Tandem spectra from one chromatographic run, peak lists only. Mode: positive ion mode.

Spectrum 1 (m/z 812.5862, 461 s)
M/Z | Intensity
754.5061 | 19
754.5216 | 54
754.5333 | 54
754.5410 | 100
754.5488 | 54
780.5787 | 12
812.5743 | 51
812.5905 | 71

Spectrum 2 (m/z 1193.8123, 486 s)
M/Z | Intensity
802.5139 | 14
803.5429 | 14
1193.7999 | 89
1193.8145 | 82
1193.8242 | 100

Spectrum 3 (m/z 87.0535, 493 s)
M/Z | Intensity
59.0481 | 12
59.0536 | 12
59.0709 | 4
70.0455 | 8
87.0518 | 62
87.0544 | 87
87.0570 | 100

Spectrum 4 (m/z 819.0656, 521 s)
M/Z | Intensity
807.5439 | 30
807.5520 | 20
807.5640 | 64
807.5721 | 100
808.5762 | 20
808.5963 | 13
809.5768 | 10
819.0638 | 49

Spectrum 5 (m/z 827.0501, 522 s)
M/Z | Intensity
163.0253 | 4
827.0410 | 100
827.0491 | 68
827.0612 | 68

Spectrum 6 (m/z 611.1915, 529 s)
M/Z | Intensity
59.0613 | 5
221.0820 | 5
355.0667 | 9
355.0800 | 9
356.0658 | 9
611.1859 | 100

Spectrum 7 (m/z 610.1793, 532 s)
M/Z | Intensity
184.0533 | 2
355.0612 | 5
355.0718 | 12
552.3773 | 5
610.1734 | 71
610.1838 | 100

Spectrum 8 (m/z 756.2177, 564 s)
M/Z | Intensity
184.0686 | 100
370.3710 | 100
535.7640 | 100
658.6260 | 100
736.5970 | 100
753.5621 | 100
754.1827 | 100

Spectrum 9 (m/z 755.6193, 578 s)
M/Z | Intensity
755.5001 | 7
755.5273 | 14
755.5389 | 14
755.5467 | 14
755.5583 | 18
755.5662 | 14
755.5739 | 25
755.5856 | 43
755.6088 | 100
755.6166 | 66
755.6321 | 50
755.6477 | 32
755.7059 | 3
755.8885 | 3
756.0128 | 3
756.0634 | 7

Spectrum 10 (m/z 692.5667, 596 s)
M/Z | Intensity
184.0689 | 5
626.0819 | 3
692.5604 | 100
692.5715 | 91

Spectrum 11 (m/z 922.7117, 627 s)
M/Z | Intensity
834.5981 | 12
835.5739 | 77
835.5902 | 73
835.6025 | 100
835.6188 | 59
835.6310 | 24
922.7217 | 17

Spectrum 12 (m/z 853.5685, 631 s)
M/Z | Intensity
795.5987 | 24
795.6107 | 24
795.6226 | 19
853.5670 | 53
853.5793 | 100

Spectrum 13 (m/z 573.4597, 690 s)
M/Z | Intensity
59.0602 | 29
59.0656 | 29
403.9178 | 6
444.2777 | 6
511.2775 | 6
513.0937 | 6
513.1961 | 6
538.4917 | 6
551.2615 | 6
556.4020 | 6
573.4645 | 100

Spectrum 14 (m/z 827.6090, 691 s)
M/Z | Intensity
628.5355 | 8
769.5459 | 21
827.6061 | 100
827.6183 | 78

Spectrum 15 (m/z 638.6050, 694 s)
M/Z | Intensity
60.0654 | 3
557.1292 | 3
578.8811 | 3
594.6929 | 3
638.5988 | 100
638.6059 | 62
638.6130 | 72

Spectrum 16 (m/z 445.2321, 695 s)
M/Z | Intensity
59.0633 | 22
428.3708 | 11
428.4001 | 11
429.0847 | 17
445.2341 | 100

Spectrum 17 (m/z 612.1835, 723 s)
M/Z | Intensity
357.0603 | 11
612.1779 | 52
612.1884 | 100

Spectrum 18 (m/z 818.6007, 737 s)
M/Z | Intensity
170.1329 | 2
317.7232 | 2
757.9518 | 2
759.5085 | 2
816.3034 | 4
818.5938 | 100
818.6019 | 63

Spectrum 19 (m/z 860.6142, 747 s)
M/Z | Intensity
802.6287 | 10
857.9735 | 6
860.6076 | 100
860.6201 | 84

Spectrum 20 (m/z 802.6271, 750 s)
M/Z | Intensity
184.0610 | 5
744.5840 | 5
759.5206 | 5
772.9077 | 5
802.6244 | 69
802.6324 | 100

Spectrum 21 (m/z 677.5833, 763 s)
M/Z | Intensity
59.0588 | 9
59.0664 | 9
393.2611 | 4
514.9294 | 4
677.5760 | 100
677.5870 | 69

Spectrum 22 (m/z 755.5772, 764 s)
M/Z | Intensity
311.2635 | 5
338.2704 | 5
614.5571 | 15
614.5851 | 15
755.5726 | 100
755.5843 | 96

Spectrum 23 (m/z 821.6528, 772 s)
M/Z | Intensity
762.5950 | 13
763.5707 | 31
763.5786 | 36
763.5902 | 84
763.6019 | 66
763.6136 | 57
763.6215 | 44
763.6293 | 40
821.6481 | 100
821.6562 | 91

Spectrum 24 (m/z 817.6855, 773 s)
M/Z | Intensity
184.0743 | 21
759.5825 | 14
759.6176 | 57
759.6293 | 28
759.6370 | 42
759.6448 | 42
790.6169 | 21
817.6805 | 100
817.6887 | 70

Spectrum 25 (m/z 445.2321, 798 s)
M/Z | Intensity
59.0587 | 15
59.0630 | 20
59.0674 | 15
341.0198 | 10
428.3849 | 15
429.0899 | 25
445.2276 | 100
445.2365 | 75

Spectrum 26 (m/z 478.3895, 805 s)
M/Z | Intensity
59.0674 | 9
88.1119 | 64
88.1146 | 78
88.1199 | 21
478.3912 | 100

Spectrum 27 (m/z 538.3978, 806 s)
M/Z | Intensity
281.0504 | 28
282.0485 | 28
283.0388 | 28
480.2690 | 28
505.0893 | 28
521.1231 | 44
538.3906 | 100
538.4036 | 86

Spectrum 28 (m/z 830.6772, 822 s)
M/Z | Intensity
772.6124 | 23
814.6851 | 10
830.6721 | 76
830.6884 | 100

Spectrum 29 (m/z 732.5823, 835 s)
M/Z | Intensity
175.0943 | 5
340.2897 | 11
591.5607 | 11
732.5718 | 100
732.5794 | 89
732.5909 | 67

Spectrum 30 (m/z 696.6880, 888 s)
M/Z | Intensity
59.0640 | 13
696.6814 | 93
696.6888 | 100

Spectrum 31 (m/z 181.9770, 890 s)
M/Z | Intensity
98.9753 | 8
123.9702 | 8
139.9632 | 12
139.9682 | 32
163.9627 | 20
163.9663 | 28
163.9717 | 24
164.9846 | 8
181.9755 | 68
181.9793 | 100

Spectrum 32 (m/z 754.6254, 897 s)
M/Z | Intensity
672.5905 | 21
672.6088 | 36
672.6198 | 42
672.6308 | 62
672.6381 | 26
672.6454 | 21
672.6528 | 31
754.6252 | 90
754.6331 | 100

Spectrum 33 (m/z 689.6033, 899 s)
M/Z | Intensity
689.4731 | 10
689.4954 | 13
689.5028 | 19
689.5103 | 25
689.5214 | 13
689.5362 | 22
689.5436 | 31
689.5585 | 48
689.5733 | 62
689.5807 | 100
689.5881 | 36
689.5956 | 56
689.6067 | 51
689.6252 | 19
689.6327 | 16
689.6401 | 25
689.6846 | 13
689.9778 | 6

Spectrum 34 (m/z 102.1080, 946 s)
M/Z | Intensity
58.0673 | 19
60.0477 | 100
60.0850 | 65
74.0979 | 36

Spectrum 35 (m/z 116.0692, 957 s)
M/Z | Intensity
72.0830 | 6
74.0990 | 100

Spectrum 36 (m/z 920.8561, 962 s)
M/Z | Intensity
920.6711 | 21
920.6797 | 38
920.6882 | 29
920.6968 | 29
920.7054 | 21
920.7225 | 17
920.7740 | 25
920.7997 | 17
920.8083 | 17
920.8168 | 17
920.8254 | 26
920.8340 | 65
920.8469 | 97
920.8597 | 98
920.8726 | 100
920.8898 | 43
920.9069 | 31
921.3185 | 8

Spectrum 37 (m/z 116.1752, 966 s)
M/Z | Intensity
72.0807 | 6
74.0991 | 100

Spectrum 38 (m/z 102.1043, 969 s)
M/Z | Intensity
58.0693 | 17
58.0737 | 10
60.0465 | 100
60.0826 | 56
72.0806 | 10
74.0978 | 37
74.1014 | 38

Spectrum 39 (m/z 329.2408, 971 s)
M/Z | Intensity
98.9821 | 17
98.9864 | 22
174.9933 | 55
250.9957 | 22
251.0025 | 28
252.9896 | 28
252.9986 | 67
329.2387 | 100

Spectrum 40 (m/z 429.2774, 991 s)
M/Z | Intensity
59.0588 | 11
59.0697 | 11
173.0312 | 11
371.1304 | 11
371.1549 | 11
429.2784 | 100

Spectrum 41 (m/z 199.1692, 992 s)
M/Z | Intensity
111.1167 | 53
111.1197 | 47
157.9347 | 26
157.9773 | 47
158.0057 | 34
158.0110 | 100
158.0164 | 73
199.1682 | 79

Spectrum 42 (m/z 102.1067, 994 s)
M/Z | Intensity
58.0683 | 18
60.0476 | 100
60.0838 | 95
74.0990 | 45

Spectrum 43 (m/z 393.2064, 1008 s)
M/Z | Intensity
59.0643 | 10
114.1352 | 6
149.0228 | 6
150.0231 | 10
167.0325 | 6
168.0365 | 10
281.1615 | 6
393.2047 | 100

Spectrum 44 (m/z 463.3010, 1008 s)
M/Z | Intensity
59.0588 | 18
179.0237 | 26
430.0917 | 26
446.1048 | 26
446.1167 | 62
446.1257 | 35
463.2981 | 100
463.3072 | 85

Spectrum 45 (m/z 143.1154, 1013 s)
M/Z | Intensity
59.0576 | 4
84.0796 | 16
84.0873 | 12
101.1049 | 12
102.0932 | 8
143.1165 | 100

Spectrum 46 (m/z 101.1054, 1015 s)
M/Z | Intensity
54.9902 | 5
55.0572 | 5
59.0501 | 17
59.0643 | 20
59.0719 | 5
83.0864 | 8
83.0928 | 8
84.0914 | 5
101.1021 | 40
101.1064 | 100
101.1093 | 77

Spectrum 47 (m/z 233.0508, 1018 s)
M/Z | Intensity
131.9997 | 10
132.0046 | 20
156.0055 | 10
173.0313 | 90
173.0350 | 100
173.0387 | 65
174.9976 | 15
175.0275 | 10
233.0502 | 90

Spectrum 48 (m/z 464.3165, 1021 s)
M/Z | Intensity
431.0833 | 50
431.0921 | 50
447.0997 | 56
447.1117 | 87
447.1236 | 94
447.1296 | 100
464.3120 | 74

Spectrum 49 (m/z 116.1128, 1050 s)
M/Z | Intensity
72.0818 | 5
74.0990 | 100

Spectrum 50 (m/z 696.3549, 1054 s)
M/Z | Intensity
59.0706 | 8
696.3506 | 100
696.3618 | 67

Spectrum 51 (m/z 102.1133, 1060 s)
M/Z | Intensity
58.0672 | 15
60.0487 | 82
60.0837 | 100
72.0866 | 9
74.0977 | 40
74.1002 | 39

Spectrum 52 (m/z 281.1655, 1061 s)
M/Z | Intensity
149.0229 | 21
149.0264 | 31
150.0233 | 26
150.0267 | 74
150.0302 | 26
151.0287 | 42
206.0909 | 16
207.0901 | 42
281.1620 | 42
281.1667 | 100

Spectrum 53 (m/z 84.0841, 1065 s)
M/Z | Intensity
84.0447 | 5
84.0783 | 100
84.0822 | 83
84.0861 | 45
84.1081 | 5

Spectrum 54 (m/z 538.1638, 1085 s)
M/Z | Intensity
118.0321 | 5
281.0502 | 15
283.0505 | 15
505.0917 | 10
521.1351 | 15
521.1448 | 25
538.1635 | 100

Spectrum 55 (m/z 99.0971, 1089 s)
M/Z | Intensity
54.9869 | 28
54.9921 | 44
58.0661 | 72
58.0715 | 100
72.0458 | 44

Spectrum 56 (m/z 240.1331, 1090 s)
M/Z | Intensity
59.0640 | 5
127.0835 | 28
127.0867 | 17
127.0915 | 28
222.1538 | 5
222.1938 | 5
223.1130 | 5
240.1297 | 56
240.1341 | 100

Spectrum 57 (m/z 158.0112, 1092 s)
M/Z | Intensity
54.9858 | 5
97.9908 | 5
98.1042 | 5
98.9709 | 20
98.9737 | 20
98.9765 | 65
98.9794 | 30
140.0014 | 10
158.0110 | 100

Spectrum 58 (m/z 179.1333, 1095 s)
M/Z | Intensity
58.0661 | 50
106.0654 | 50
119.0517 | 50
120.0512 | 50
120.9493 | 50
120.9757 | 50
120.9850 | 100

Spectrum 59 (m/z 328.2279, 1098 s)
M/Z | Intensity
55.0561 | 20
251.0071 | 39
283.1669 | 39
311.1313 | 39
311.2535 | 20
311.2909 | 20
311.3158 | 20
328.2271 | 100

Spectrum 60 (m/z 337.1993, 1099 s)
M/Z | Intensity
59.0620 | 100
59.0674 | 67
59.0718 | 33
59.0783 | 22
279.0947 | 22
337.1980 | 67

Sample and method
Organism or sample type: Homo sapiens
Preparation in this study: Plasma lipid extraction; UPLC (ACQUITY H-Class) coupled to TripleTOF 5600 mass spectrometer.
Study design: Plasma lipidomics of women with cervical intraepithelial neoplasia grades 1 and 2/3, cervical cancer, and healthy controls. The study asks how plasma lipids change along progression from normal to precancer to cancer.
Material: plasma
Title: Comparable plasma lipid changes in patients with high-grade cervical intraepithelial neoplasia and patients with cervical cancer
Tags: Cervical cancer, Lipid metabolism
MassIVE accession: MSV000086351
